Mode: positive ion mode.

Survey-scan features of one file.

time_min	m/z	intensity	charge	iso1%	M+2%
17.05	282.278	5.2e1	-	-	-
17.05	212.201	4.5e1	-	-	-
17.05	198.185	4.2e1	-	-	-
17.05	384.351	3.8e1	-	-	-
17.05	519.449	1.6e1	-	-	-
17.05	555.441	1.4e1	-	-	-
17.06	1274.926	5.4e1	1	79	-
17.06	304.304	4.6e1	-	-	-
17.06	679.421	2.5e1	-	-	-
17.06	650.654	6.3e1	-	-	-
17.06	175.147	5.0e1	-	-	-
17.06	408.311	4.6e1	-	-	-
17.07	685.430	6.7e1	-	-	-
17.07	648.635	4.1e1	-	-	-
17.07	629.577	3.8e1	-	-	-
17.07	640.558	3.2e1	-	-	-
17.07	339.786	3.0e1	-	-	-
17.07	983.624	1.6e1	-	-	-
17.08	548.508	4.6e1	-	-	-
17.08	968.619	3.9e1	-	-	-
17.08	103.958	2.6e1	-	-	-
17.08	558.494	2.6e1	-	-	-
17.09	853.453	4.7e1	-	-	-
17.09	624.635	4.1e1	-	-	-
17.09	894.494	3.9e1	-	-	-
17.09	544.465	2.4e1	-	-	-
17.09	340.655	2.4e1	-	-	-
17.09	557.464	2.2e1	-	-	-
17.10	610.615	6.8e1	-	-	-
17.10	182.194	4.7e1	-	-	-
17.10	534.488	4.2e1	-	-	-
17.10	589.528	4.1e1	-	-	-
17.10	647.615	3.8e1	-	-	-
17.10	894.472	3.4e1	-	-	-
17.10	102.090	2.0e1	-	-	-
17.10	910.474	1.7e1	-	-	-
17.11	662.656	6.7e1	-	-	-
17.11	656.606	3.9e1	-	-	-
17.11	547.485	3.8e1	-	-	-
17.11	615.551	3.6e1	-	-	-
17.11	512.507	3.4e1	-	-	-
17.11	560.500	3.4e1	-	-	-
17.11	635.623	3.3e1	-	-	-
17.11	498.502	2.1e1	-	-	-
17.11	411.351	1.9e1	-	-	-
17.11	848.503	1.9e1	-	-	-
17.11	687.657	1.8e1	-	-	-
17.12	413.277	5.2e1	-	-	-
17.12	631.587	4.5e1	-	-	-
17.12	633.612	4.4e1	-	-	-
17.12	617.573	3.8e1	-	-	-
17.12	763.510	3.1e1	-	-	-
17.12	429.322	3.0e1	-	-	-
17.12	888.519	2.5e1	-	-	-
17.12	494.458	2.3e1	-	-	-
17.12	575.404	2.1e1	-	-	-
17.12	893.484	6.9e1	-	-	-
17.12	674.651	5.2e1	-	-	-
17.12	692.675	5.0e1	-	-	-
17.12	401.288	4.9e1	-	-	-
17.12	565.544	4.4e1	-	-	-
17.12	587.516	3.6e1	-	-	-
17.12	443.331	3.6e1	-	-	-
17.12	313.234	3.2e1	-	-	-
17.12	496.471	3.1e1	-	-	-
17.12	716.677	2.7e1	-	-	-
17.12	661.631	2.7e1	-	-	-
17.12	743.644	1.5e1	-	-	-
17.13	676.657	5.5e1	1	51	-
17.13	574.519	4.4e1	-	-	-
17.13	537.504	3.8e1	-	-	-
17.13	546.497	3.4e1	-	-	-
17.13	750.522	2.6e1	-	-	-
17.13	518.450	2.6e1	-	-	-
17.13	528.543	2.2e1	-	-	-
17.14	609.598	5.8e1	-	-	-
17.14	628.561	5.0e1	-	-	-
17.14	688.665	4.7e1	-	-	-
17.14	597.596	3.9e1	-	-	-
17.14	716.703	3.5e1	-	-	-
17.14	629.553	3.3e1	-	-	-
17.14	523.498	2.3e1	-	-	-
17.14	492.444	2.0e1	-	-	-
17.15	646.611	6.6e1	-	-	-
17.15	538.525	6.1e1	1	57	-
17.15	602.553	5.8e1	-	-	-
17.15	562.528	5.7e1	-	-	-
17.15	675.639	4.4e1	-	-	-
17.15	693.688	2.7e1	-	-	-
17.15	717.576	2.0e1	-	-	-
17.15	111.092	1.3e1	-	-	-
17.16	624.628	7.1e1	-	-	-
17.16	564.539	7.1e1	-	-	-
17.16	550.530	6.5e1	-	-	-
17.16	616.566	6.2e1	-	-	-
17.16	182.190	6.2e1	-	-	-
17.16	690.665	4.9e1	-	-	-
17.16	619.584	4.9e1	-	-	-
17.16	419.314	3.7e1	-	-	-
17.16	522.507	3.4e1	-	-	-
17.16	112.088	3.1e1	-	-	-
17.16	928.555	2.7e1	-	-	-
17.16	355.280	2.2e1	-	-	-
17.16	541.539	2.1e1	-	-	-
17.16	689.654	2.1e1	-	-	-
17.17	553.538	5.2e1	-	-	-
17.17	629.570	4.3e1	-	-	-
17.17	589.542	4.1e1	-	-	-
17.17	561.500	3.9e1	-	-	-
17.17	521.474	3.0e1	-	-	-
17.17	473.337	2.5e1	-	-	-
17.17	136.019	1.5e1	-	-	-
17.17	827.400	1.4e1	-	-	-
17.17	607.589	6.1e1	-	-	-
17.17	551.527	4.6e1	-	-	-
17.17	601.520	4.3e1	-	-	-
17.17	508.470	3.0e1	-	-	-
17.17	726.680	2.8e1	-	-	-
17.17	532.482	2.7e1	-	-	-
17.17	129.989	2.3e1	-	-	-
17.17	442.307	2.3e1	-	-	-
17.17	682.600	2.2e1	-	-	-
17.18	552.539	6.8e1	-	-	-
17.18	536.513	6.5e1	-	-	-
17.18	591.556	6.1e1	-	-	-
17.18	605.566	5.7e1	-	-	-
17.18	593.571	5.6e1	-	-	-
17.18	548.500	5.1e1	-	-	-
17.18	540.543	4.9e1	-	-	-
17.18	595.587	4.5e1	-	-	-
17.18	706.709	3.9e1	-	-	-
17.18	732.695	3.2e1	-	-	-
17.18	584.609	2.9e1	-	-	-
17.18	217.103	2.6e1	-	-	-
17.18	558.484	2.5e1	-	-	-
17.18	707.491	2.3e1	-	-	-
17.18	226.953	1.7e1	-	-	-
17.19	576.540	7.0e1	1	59	-
17.19	645.588	4.2e1	-	-	-
17.19	560.511	3.9e1	-	-	-
17.19	429.316	3.1e1	-	-	-
17.19	679.680	2.8e1	-	-	-
17.19	555.555	2.8e1	-	-	-
17.19	598.635	2.2e1	-	-	-
17.20	385.286	3.2e1	-	-	-
17.20	703.672	2.8e1	-	-	-
17.20	509.476	2.7e1	-	-	-
17.20	681.690	2.2e1	-	-	-
17.20	336.307	1.3e1	-	-	-
17.21	646.612	7.0e1	-	-	-
17.21	603.549	5.5e1	-	-	-
17.21	549.506	4.6e1	-	-	-
17.21	672.630	4.1e1	-	-	-
17.21	102.127	3.6e1	-	-	-
17.21	368.392	3.0e1	-	-	-
17.21	643.584	2.7e1	-	-	-
17.21	733.550	2.7e1	-	-	-
17.21	761.596	2.5e1	-	-	-
17.22	591.545	5.4e1	-	-	-
17.22	563.516	5.1e1	-	-	-
17.22	441.307	4.8e1	-	-	-
17.22	419.313	4.6e1	-	-	-
17.22	700.654	4.2e1	-	-	-
17.22	571.486	3.6e1	-	-	-
17.22	445.312	3.3e1	-	-	-
17.22	893.506	3.0e1	-	-	-
17.22	547.508	2.9e1	-	-	-
17.22	415.296	2.9e1	-	-	-
17.22	714.671	2.9e1	-	-	-
17.22	961.563	2.6e1	-	-	-
17.22	408.364	2.1e1	-	-	-
17.23	662.645	6.7e1	-	-	-
17.23	565.539	5.2e1	-	-	-
17.23	649.628	4.5e1	-	-	-
17.23	401.286	4.5e1	-	-	-
17.23	696.664	4.0e1	-	-	-
17.23	621.602	5.6e1	-	-	-
17.23	674.643	5.5e1	-	-	-
17.23	702.671	4.7e1	-	-	-
17.23	670.605	4.6e1	-	-	-
17.23	368.387	4.3e1	-	-	-
17.23	570.461	3.9e1	-	-	-
17.23	250.179	2.1e1	-	-	-
17.23	495.457	2.1e1	-	-	-
17.24	660.634	6.7e1	-	-	-
17.24	534.494	4.8e1	-	-	-
17.24	633.605	4.5e1	-	-	-
17.24	575.520	4.4e1	-	-	-
17.24	689.664	3.6e1	-	-	-
17.24	719.684	3.2e1	-	-	-
17.25	624.616	6.8e1	-	-	-
17.25	536.504	5.7e1	-	-	-
17.25	658.617	5.0e1	-	-	-
17.25	651.656	4.2e1	-	-	-
17.25	482.445	3.6e1	-	-	-
17.25	217.108	3.4e1	-	-	-
17.25	508.483	3.1e1	-	-	-
17.25	506.465	3.0e1	-	-	-
17.25	643.602	2.8e1	-	-	-
17.26	589.534	5.6e1	-	-	-
